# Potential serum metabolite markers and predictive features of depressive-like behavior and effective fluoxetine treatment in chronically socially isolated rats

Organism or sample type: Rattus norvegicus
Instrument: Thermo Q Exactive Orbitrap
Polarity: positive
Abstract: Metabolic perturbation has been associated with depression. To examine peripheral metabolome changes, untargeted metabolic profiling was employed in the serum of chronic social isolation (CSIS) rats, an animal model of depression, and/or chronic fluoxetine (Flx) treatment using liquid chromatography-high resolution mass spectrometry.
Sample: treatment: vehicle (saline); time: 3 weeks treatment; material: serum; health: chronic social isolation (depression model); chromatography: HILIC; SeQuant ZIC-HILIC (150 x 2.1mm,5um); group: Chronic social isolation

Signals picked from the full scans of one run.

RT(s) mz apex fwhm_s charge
374 81.0471 5.6e4 23 -
374 100.1118 4.3e4 102 -
374 323.1527 4.3e4 46 -
374 87.0996 3.7e4 20 -
374 876.5554 3.6e4 16 -
374 230.2110 3.2e4 23 -
374 71.0604 3.0e4 128 -
377 176.1277 9.5e5 13 1
377 84.0572 9.0e5 20 -
377 150.0911 5.6e5 23 -
377 74.0963 5.0e5 19 -
377 156.1380 1.7e5 13 -
377 234.0674 1.7e5 16 -
377 186.0671 1.7e5 13 -
377 185.0593 1.0e5 26 -
377 174.1486 8.4e4 23 -
377 63.0185 8.1e4 13 -
377 220.0814 6.8e4 36 -
377 201.9907 6.6e4 59 -
377 740.5187 6.2e4 20 -
377 168.0566 5.1e4 32 -
377 236.0646 4.5e4 16 -
377 157.0645 4.0e4 20 -
377 112.0755 2.9e4 66 -
377 124.0584 2.3e4 63 -
381 269.0945 5.4e5 16 -
381 260.2212 3.7e5 16 -
381 300.2887 2.8e5 13 -
381 330.2628 9.4e4 13 -
381 690.5039 8.8e4 19 -
381 590.1978 8.7e4 19 -
381 328.2473 8.4e4 13 -
381 340.2470 7.8e4 13 -
381 96.0441 5.6e4 19 -
381 100.0391 4.8e4 135 -
381 144.1381 3.8e4 46 -
381 109.0221 3.2e4 20 -
384 116.1068 6.5e5 19 1
384 124.0867 1.1e5 26 -
387 316.2474 1.4e6 16 1
387 314.2317 1.2e6 16 -
387 191.0618 9.5e5 13 1
387 141.0099 5.6e5 13 -
387 254.1076 3.5e5 19 -
387 118.0649 3.3e5 19 -
387 254.0813 3.1e5 33 -
387 256.0997 2.7e5 23 -
387 160.0966 1.9e5 13 -
387 143.0070 1.6e5 16 -
387 254.1115 1.6e5 23 -
387 256.1088 1.4e5 16 -
387 182.0364 1.4e5 13 -
387 256.0795 1.1e5 26 -
387 64.0216 5.3e4 26 -
387 250.1431 5.2e4 13 -
387 212.1488 4.8e4 75 -
390 132.1017 1.5e6 39 -
390 533.3244 9.5e5 13 1
390 480.2769 4.1e5 13 -
390 200.1642 3.4e5 29 -
390 516.2979 2.8e5 13 -
390 255.0914 2.1e5 19 -
390 166.0859 1.8e5 59 -
390 63.5224 1.7e5 23 -
390 125.1071 1.7e5 19 -
390 262.2371 7.6e4 29 -
390 257.0881 6.3e4 29 -
390 182.0089 4.2e4 66 -
390 233.1281 4.0e4 13 -
390 129.0696 3.8e4 29 -
394 84.0806 8.4e5 36 -
394 158.1537 5.3e5 16 -
394 358.1848 4.6e5 13 -
394 436.1590 3.1e5 13 -
394 658.2035 2.9e5 13 -
394 97.0759 2.0e5 16 -
394 542.1409 1.6e5 23 -
394 256.1009 1.4e5 23 -
394 196.1330 6.9e4 13 -
394 328.3203 6.8e4 43 -
394 210.0867 5.8e4 16 -
394 172.0964 5.8e4 19 -
394 151.0959 5.0e4 125 -
394 77.0377 4.8e4 36 -
394 288.1548 4.6e4 13 -
397 181.0411 8.6e5 23 1
397 128.0618 7.5e5 23 1
397 232.1903 6.2e5 13 -
397 168.0805 4.7e5 23 1
397 142.1224 4.3e5 13 -
397 170.0723 4.0e5 19 -
397 64.0159 3.9e5 69 -
397 181.0225 2.2e5 19 -
397 350.2524 1.7e5 10 -
397 156.0806 1.5e5 36 -
397 218.1383 1.4e5 10 -
397 312.2159 1.3e5 16 -
397 270.0883 1.1e5 13 -
397 240.1125 1.0e5 19 -
397 194.0729 1.0e5 23 -
397 239.9797 8.6e4 19 -
397 195.0634 7.6e4 23 -
397 240.0399 7.5e4 23 -
397 187.0306 7.4e4 33 -
397 240.1791 7.0e4 26 -
397 127.0537 6.1e4 26 -
397 155.1176 6.0e4 79 -
397 165.0098 5.3e4 46 -
397 91.9498 5.3e4 52 -
397 190.0414 4.7e4 46 -
400 115.0541 1.7e6 36 1
400 288.2161 1.5e6 13 -
400 141.0696 1.4e6 23 1
400 463.1651 9.5e5 13 1
400 179.0255 8.9e5 19 -
400 241.0760 7.4e5 23 -
400 116.0619 7.3e5 33 1
400 166.0529 6.9e5 13 -
400 224.0946 6.9e5 16 -
400 117.0697 5.9e5 36 1
400 60.0186 4.5e5 26 -
400 152.0259 4.2e5 23 -
400 242.0651 3.4e5 33 -
400 204.0572 3.3e5 16 -
400 182.0961 3.3e5 23 -
400 242.0622 3.2e5 26 -
400 149.0150 3.2e5 19 -
400 162.0227 2.8e5 23 -
400 246.0672 2.5e5 36 1
400 243.0731 2.3e5 23 -
400 169.0644 1.9e5 19 1
400 60.5178 1.6e5 23 -
400 154.0228 1.5e5 23 -
400 167.0256 1.2e5 23 -
400 167.0619 1.1e5 33 -
400 164.0198 1.1e5 16 -
400 489.7958 1.0e5 36 -
400 206.0542 9.5e4 16 -
400 140.0259 9.1e4 19 -
400 131.0854 9.1e4 33 -
400 111.0438 8.8e4 36 -
400 381.0285 8.3e4 29 -
400 60.2694 7.3e4 23 -
400 152.0617 7.2e4 16 -
400 131.0728 7.1e4 10 -
400 264.0777 6.3e4 16 -
400 340.0023 6.1e4 19 -
400 106.0650 4.7e4 33 -
400 137.0141 4.5e4 32 -
403 457.1837 1.3e6 13 1
403 236.0832 1.1e6 39 1
403 184.0635 7.1e5 16 -
403 216.1590 5.7e5 16 -
403 213.1228 3.8e5 23 1
403 423.1338 3.6e5 13 -
403 158.1173 3.2e5 16 -
403 188.1277 3.1e5 26 -
403 159.0762 3.1e5 13 -
403 141.1020 1.5e5 16 -
403 240.0546 1.4e5 30 -
403 224.0114 1.3e5 59 -
403 827.5871 9.9e4 13 -
403 240.1197 8.4e4 23 -
403 356.3513 5.4e4 79 -
403 109.0758 4.8e4 23 -
403 484.0652 4.4e4 30 -
403 474.2894 4.2e4 26 -
403 222.0494 3.8e4 36 -
403 137.9982 2.8e4 23 -
407 218.1132 5.5e5 13 -
407 201.0867 3.7e5 13 -
407 83.0519 1.5e5 92 -
407 83.0397 1.0e5 39 -
407 170.0961 5.4e4 234 -
407 169.0590 3.4e4 23 -
410 102.0660 1.5e6 79 -
410 306.2266 1.2e6 10 -
410 776.5568 1.0e6 10 1
410 286.2005 8.5e5 17 -
410 342.3356 8.4e5 13 1
410 74.0963 6.5e5 43 -
410 366.3356 5.5e5 13 -
410 370.3668 5.1e5 13 1
410 806.6028 4.4e5 10 -
410 804.5881 4.0e5 10 -
410 390.3356 2.6e5 20 -
410 274.2006 2.5e5 17 -
410 118.1224 2.1e5 13 -
410 368.3513 2.0e5 20 1
410 88.1118 1.9e5 23 -
410 170.1173 1.7e5 30 -
410 145.9852 1.4e5 20 -
410 368.4241 1.2e5 20 -
410 256.2989 1.2e5 30 -
410 489.8150 6.9e4 36 -
410 133.0632 3.9e4 96 -
410 146.0809 3.8e4 129 -
410 199.0606 3.6e4 23 -
410 120.0653 3.2e4 49 -
413 748.5257 9.7e5 13 1
413 780.5877 7.6e5 13 1
413 778.5715 5.3e5 13 -
413 808.6179 2.1e5 13 -
413 83.0544 1.9e5 13 -
413 83.0517 1.8e5 46 -
413 738.5411 1.3e5 10 -
413 102.0548 1.2e5 26 -
413 110.0600 3.7e4 20 -
417 627.5331 1.7e6 13 1
417 84.0572 1.5e6 39 1
417 724.5258 1.3e6 13 1
417 887.5614 6.6e5 17 1
417 516.2977 3.4e5 20 -
417 262.1277 2.4e5 13 -
417 625.5170 1.7e5 30 1
417 286.1521 1.5e5 14 -
417 890.5724 1.3e5 20 -
417 220.0519 1.0e5 46 -
417 272.1848 9.9e4 20 -
417 244.1172 5.5e4 17 -
417 105.0445 4.0e4 56 -
420 876.5570 1.2e6 14 1
420 740.5206 8.9e5 13 1
420 599.5022 5.9e5 14 1
420 766.5358 3.8e5 30 1
420 859.5299 2.4e5 17 1
420 351.0160 1.3e5 14 -
423 754.5689 4.1e5 20 1
423 225.0675 2.8e5 13 -
423 782.6009 2.1e5 17 1
423 181.0590 1.4e5 13 -
423 208.0601 1.2e5 37 -
423 810.6337 8.5e4 20 -
423 602.5205 4.9e4 13 -
427 716.5208 1.6e6 10 1
427 852.5574 9.3e5 17 1
427 340.1018 9.1e5 24 1
427 880.5892 4.8e5 20 1
427 575.5023 4.5e5 17 1
427 885.5465 4.3e5 17 1
427 301.1387 4.2e5 10 -
427 835.5309 2.7e5 17 1
427 603.5337 2.4e5 20 1
427 796.5826 2.1e5 13 1
427 857.5141 1.8e5 13 -
427 702.5410 1.4e5 13 -
427 794.5670 1.4e5 30 -
427 863.5619 1.1e5 20 -
427 730.5362 8.9e4 13 -
427 164.0702 8.9e4 24 -
427 283.1282 8.7e4 20 -
427 738.5043 8.3e4 13 -
427 577.5168 7.5e4 13 -
427 210.0571 5.7e4 43 -
427 189.0463 4.2e4 23 -
430 74.0600 1.6e6 17 -
430 174.1486 5.5e5 27 -
430 160.1330 4.3e5 13 -
430 764.5204 3.2e5 20 1
430 442.3517 3.1e5 17 -
430 248.1234 2.0e5 20 -
430 275.1747 1.9e5 10 -
430 730.5712 1.7e5 13 -
430 134.0810 1.7e5 10 -
430 100.1119 1.5e5 17 -
430 231.0971 1.4e5 20 -
430 758.6028 8.7e4 13 -
430 754.5345 7.4e4 17 -
430 732.5852 7.2e4 13 -
430 108.0573 5.8e4 13 -
430 597.4860 4.4e4 13 -
433 279.1696 1.6e6 13 -
433 444.3675 5.6e5 13 1
433 294.1692 5.0e5 13 -
433 258.1694 3.0e5 13 -
433 87.0914 2.1e5 13 -
433 440.3361 2.0e5 13 -
433 414.3207 2.0e5 13 -
433 83.0685 1.9e5 27 -
433 83.0522 1.8e5 20 -
433 772.5808 1.8e5 17 -
433 168.1379 1.6e5 20 -
433 704.5568 1.5e5 10 -
433 198.1485 1.4e5 10 -
433 61.0285 1.2e5 136 -
433 782.5299 6.2e4 10 -
433 83.0438 6.0e4 82 -
433 496.8042 4.9e4 30 -
437 312.1103 1.4e6 20 1
437 84.0572 1.2e6 17 -
437 416.3361 5.2e5 17 -
437 202.1434 4.5e5 13 -
437 386.2891 2.8e5 13 -
437 330.2266 2.7e5 17 1
437 247.1671 2.6e5 13 -
437 518.3160 2.1e5 23 2
437 203.1174 1.6e5 13 -
437 318.1241 1.5e5 17 -
437 83.0394 1.5e5 37 -
437 85.0276 1.4e5 13 -
437 412.3044 1.4e5 13 -
437 192.0685 1.0e5 13 -
437 292.1568 9.6e4 13 -
437 278.2319 7.4e4 13 -
437 883.5283 5.8e4 20 -
437 384.3460 5.6e4 57 -
440 266.1380 1.2e6 13 -
440 174.1235 1.1e6 13 -
440 99.0803 4.8e5 13 -
440 388.3048 4.2e5 13 -
440 770.5668 4.1e5 13 1
440 88.0755 3.9e5 63 -
440 128.1067 1.9e5 36 -
440 70.0651 1.8e5 63 -
440 124.0755 1.2e5 33 -
440 153.1019 9.3e4 30 -
440 200.1642 8.3e4 13 -
440 170.0809 8.0e4 30 -
440 213.9824 7.7e4 20 -
440 136.0755 5.9e4 67 -
440 338.3409 4.5e4 23 -
443 244.1537 1.5e6 13 1
443 267.1445 8.8e5 13 -
443 364.1379 5.6e5 17 1
443 280.1536 5.2e5 13 -
443 174.1122 3.7e5 17 -
443 328.2110 1.9e5 13 -
443 109.5214 9.5e4 90 -
443 123.0914 5.7e4 50 -
443 167.1177 5.0e4 20 -
447 144.9819 1.6e6 57 -
447 84.0806 1.3e6 113 1
447 832.5097 4.8e5 10 1
447 166.0530 3.5e5 13 -
447 84.0442 3.3e5 119 -
447 256.1090 2.7e5 17 1
447 186.1485 2.5e5 13 -
447 170.1172 1.1e5 50 -
447 228.1953 1.0e5 63 -
447 141.9831 6.6e4 57 -
447 135.0914 6.3e4 13 -
447 202.0893 6.2e4 27 -
447 224.1275 5.4e4 27 -
447 62.0368 5.3e4 94 -
447 131.1622 4.9e4 53 -
447 238.0864 4.8e4 40 -
447 222.0853 4.7e4 26 -
447 130.0609 4.3e4 37 -
447 159.1238 4.2e4 57 -
447 136.1119 3.6e4 30 -
450 182.9848 1.3e6 73 1
450 316.2109 1.2e6 13 -
450 146.9801 8.1e5 70 -
450 118.1224 5.8e5 17 -
450 233.1515 4.9e5 13 -
450 85.0282 3.8e5 20 -
450 174.0950 3.2e5 27 -
450 173.0808 3.1e5 13 -
450 360.2734 2.6e5 17 -
450 223.0517 2.2e5 13 -
450 83.0666 2.1e5 100 -
450 134.1172 2.0e5 10 -
450 162.1121 1.9e5 17 -
450 125.0707 1.7e5 27 -
450 181.9879 1.5e5 36 -
450 284.3304 1.5e5 70 -
450 300.1797 8.1e4 20 -
450 132.5310 6.6e4 40 -
450 61.0412 6.3e4 37 -
450 83.0753 6.0e4 20 -
450 251.1845 4.8e4 33 -
450 391.2833 4.8e4 77 -
450 137.9871 4.7e4 43 -
450 105.0445 3.6e4 23 -
453 476.2760 1.7e6 20 1
453 459.2495 1.3e6 20 1
453 232.1418 8.9e5 13 -
453 414.9777 7.7e5 13 1
453 335.0209 7.6e5 13 1
453 232.1639 5.2e5 13 -
453 99.0915 3.4e5 13 -
453 540.3292 2.7e5 23 2
453 432.0045 2.4e5 13 -
453 180.0216 1.9e5 63 -
453 788.5414 1.3e5 13 -
453 258.1342 1.3e5 27 -
453 181.0140 1.2e5 110 -
453 83.0442 7.6e4 27 -
453 141.9580 7.3e4 70 -
453 109.0758 6.0e4 17 -
453 112.0177 4.5e4 47 -
453 85.0395 3.2e4 33 -
457 356.2421 1.7e6 13 -
457 102.0911 1.5e6 13 1
457 319.1643 1.4e6 10 -
457 452.2760 9.7e5 17 1
457 435.2495 8.2e5 20 1
457 307.1198 5.4e5 13 -
457 417.2388 4.7e5 17 1
457 441.2390 4.5e5 17 1
